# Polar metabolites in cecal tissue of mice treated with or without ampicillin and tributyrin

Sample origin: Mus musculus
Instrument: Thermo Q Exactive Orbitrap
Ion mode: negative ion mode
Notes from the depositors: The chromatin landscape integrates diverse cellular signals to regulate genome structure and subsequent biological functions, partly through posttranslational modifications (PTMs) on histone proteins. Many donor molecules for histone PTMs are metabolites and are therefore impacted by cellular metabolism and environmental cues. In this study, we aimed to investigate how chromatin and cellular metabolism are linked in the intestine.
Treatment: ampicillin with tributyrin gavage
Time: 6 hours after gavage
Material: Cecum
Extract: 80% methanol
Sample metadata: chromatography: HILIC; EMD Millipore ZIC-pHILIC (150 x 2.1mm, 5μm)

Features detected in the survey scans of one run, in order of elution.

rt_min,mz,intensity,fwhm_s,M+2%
0.17,61.008,1.9e5,10,-
0.17,72.970,1.4e5,10,-
0.24,122.036,1.2e5,8,-
0.24,159.068,9.9e4,18,-
0.24,162.067,5.0e4,6,-
0.24,137.083,4.4e4,35,-
0.27,131.036,9.8e4,8,-
0.27,107.038,4.6e4,10,-
0.27,97.041,3.9e4,18,-
0.30,72.974,2.0e5,8,-
0.30,60.978,1.9e5,20,-
0.40,131.036,9.7e4,8,-
0.40,144.057,6.4e4,10,-
0.40,172.063,4.7e4,8,-
0.40,198.079,4.7e4,8,-
0.40,162.067,4.3e4,10,-
0.47,72.977,2.1e5,14,-
0.47,61.009,1.9e5,14,-
0.70,60.977,1.8e5,8,-
0.70,66.010,1.1e5,8,-
0.70,131.036,8.6e4,8,-
0.73,61.009,1.7e5,12,-
0.76,131.036,5.7e4,8,-
0.79,72.981,1.9e5,20,-
0.83,102.056,2.6e5,6,-
0.89,61.008,1.5e5,8,-
0.89,60.979,4.4e4,14,-
0.93,91.030,2.9e5,30,-
0.93,72.984,1.9e5,12,-
0.93,186.079,1.0e5,10,-
0.93,111.009,8.4e4,18,-
0.93,134.072,7.9e4,26,-
0.93,146.072,6.8e4,10,-
0.93,93.009,6.8e4,8,-
0.93,144.057,5.3e4,14,-
0.93,175.063,5.2e4,16,-
0.93,164.047,5.0e4,10,-
0.93,135.068,4.6e4,24,-
0.93,94.005,4.5e4,8,-
0.93,198.078,4.5e4,14,-
0.93,133.041,4.4e4,10,-
0.93,172.063,4.2e4,10,-
0.93,60.962,4.0e4,8,-
0.93,97.005,3.9e4,10,-
1.03,61.008,1.6e5,10,-
1.03,121.030,1.4e5,36,-
1.09,131.036,1.3e5,20,-
1.12,296.100,4.2e4,8,-
1.16,72.986,1.9e5,16,-
1.16,60.931,5.3e4,12,-
1.16,84.020,4.8e4,22,-
1.16,135.031,4.5e4,8,-
1.16,174.078,4.0e4,8,-
1.19,99.009,4.5e4,109,-
1.19,61.024,4.2e4,57,-
1.29,93.010,5.8e4,18,-
1.29,123.020,4.4e4,55,-
1.32,61.009,1.4e5,6,-
1.32,122.036,1.2e5,51,-
1.32,152.047,4.0e4,32,-
1.32,213.089,3.9e4,8,-
1.35,170.021,1.7e5,73,-
1.35,60.978,1.2e5,8,-
1.39,61.008,1.6e5,12,-
1.45,72.988,2.0e5,10,-
1.49,111.009,8.2e4,52,-
1.52,65.014,4.0e5,23,-
1.52,66.010,2.3e5,8,-
1.52,61.009,1.5e5,16,-
1.52,69.009,1.4e5,18,-
1.52,93.010,6.2e4,8,-
1.52,140.047,4.6e4,45,-
1.52,138.031,4.1e4,41,-
1.55,121.030,1.1e5,34,-
1.58,61.008,1.3e5,12,-
1.58,61.054,4.0e4,49,-
1.62,60.931,5.8e4,41,-
1.65,72.989,2.0e5,6,-
1.65,108.020,1.3e5,16,-
1.65,94.005,6.2e4,31,-
1.65,97.004,6.2e4,8,-
1.65,161.083,5.8e4,10,-
1.65,120.020,5.3e4,12,-
1.65,101.036,4.5e4,58,-
1.65,174.079,4.3e4,10,-
1.65,110.044,4.1e4,28,-
1.68,135.068,8.2e4,10,-
1.68,93.010,8.2e4,10,-
1.68,97.041,6.4e4,21,-
1.68,189.078,5.7e4,10,-
1.68,67.030,4.5e4,39,-
1.68,152.047,4.0e4,14,-
1.68,139.051,3.9e4,69,-
1.78,143.035,4.0e4,22,-
1.81,134.895,9.6e4,11,-
1.81,98.036,8.1e4,80,-
1.85,666.060,7.0e4,9,-
1.88,779.559,3.7e5,13,23
1.88,715.528,3.3e5,11,-
1.88,759.535,2.9e5,7,-
1.88,763.566,2.6e5,13,-
1.88,527.305,1.9e5,11,-
1.88,765.579,1.5e5,11,-
1.88,849.564,1.1e5,7,-
1.88,783.591,1.0e5,13,-
1.88,738.516,9.9e4,11,-
1.88,802.540,9.2e4,15,-
1.88,789.581,5.6e4,7,-
1.90,68.014,2.8e5,58,-
1.90,61.008,1.4e5,9,-
1.91,847.547,2.2e5,9,-
1.91,657.487,2.1e5,11,-
1.91,739.563,1.9e5,9,-
1.91,770.536,1.8e5,13,-
1.91,659.502,1.5e5,11,-
1.91,808.551,1.2e5,13,-
1.91,741.580,1.1e5,11,-
1.91,669.297,1.1e5,11,-
1.91,804.556,1.1e5,7,-
1.91,645.451,9.0e4,13,-
1.91,535.282,7.9e4,5,-
1.93,130.041,4.0e5,7,-
1.93,131.036,3.9e5,7,-
1.93,118.041,3.6e5,7,-
1.93,147.068,3.4e5,7,-
1.93,159.068,3.2e5,7,-
1.93,157.052,3.0e5,7,-
1.93,171.068,2.9e5,7,-
1.93,136.052,2.8e5,7,-
1.93,124.052,2.8e5,7,-
1.93,163.063,2.8e5,7,-
1.93,148.052,2.7e5,7,-
1.93,107.025,2.7e5,7,-
1.93,186.078,2.6e5,7,-
1.93,105.046,2.6e5,7,-
1.93,134.036,2.6e5,42,-
1.93,150.067,2.5e5,7,-
1.93,123.056,2.5e5,7,-
1.93,65.998,2.5e5,58,-
1.93,108.057,2.3e5,7,-
1.93,122.036,2.1e5,7,-
1.93,96.057,2.1e5,7,-
1.93,134.072,1.7e5,7,-
1.93,81.046,1.6e5,7,-
1.93,90.010,1.5e5,7,-
1.93,116.025,1.5e5,7,-
1.93,173.083,1.4e5,7,-
1.93,161.083,1.4e5,7,-
1.93,198.079,1.3e5,5,-
1.93,146.072,1.3e5,5,-
1.93,104.026,9.2e4,11,-
1.93,202.073,9.2e4,5,-
1.93,93.010,8.1e4,13,-
1.93,121.041,8.0e4,15,-
1.93,60.979,7.8e4,5,-
1.93,381.247,7.6e4,13,-
1.93,173.047,7.4e4,7,-
1.93,117.020,7.4e4,5,-
1.93,184.063,7.3e4,5,-
1.93,152.047,7.3e4,5,-
1.93,67.030,7.0e4,9,-
1.93,162.079,6.9e4,5,-
1.93,150.031,5.5e4,35,-
1.93,185.083,5.4e4,5,-
1.93,164.047,5.1e4,13,-
1.93,112.041,4.4e4,17,-
1.93,111.057,4.1e4,5,-
1.94,647.466,3.0e5,11,-
1.94,794.538,2.9e5,11,-
1.94,749.588,1.6e5,7,-
1.94,661.557,1.4e5,13,-
1.94,872.550,1.3e5,11,-
1.94,662.560,1.0e5,11,-
1.94,449.272,1.0e5,9,-
1.94,464.979,1.0e5,11,-
1.94,789.528,7.9e4,7,-
1.97,307.195,2.4e5,18,-
1.97,367.231,1.9e5,16,-
1.97,144.992,4.3e4,13,-
1.97,645.562,3.3e5,9,-
1.97,631.546,2.6e5,9,-
1.97,493.299,2.4e5,18,-
1.97,505.300,1.6e5,16,-
1.97,750.591,1.2e5,7,-
1.97,744.490,9.2e4,11,-
1.97,505.336,8.7e4,16,-
1.97,485.222,7.9e4,7,-
1.97,571.352,6.9e4,9,-
2.00,381.337,1.4e5,7,-
2.00,355.322,8.3e4,7,-
2.00,354.219,6.2e4,11,-
2.00,95.952,5.7e4,11,-
2.00,300.939,5.1e4,7,-
2.00,495.316,3.9e5,18,-
2.00,713.625,1.3e5,13,-
2.03,250.145,2.5e5,11,-
2.03,315.137,1.7e5,12,-
2.03,304.203,4.1e4,7,-
2.03,403.195,3.9e4,9,-
2.03,447.065,2.1e5,11,-
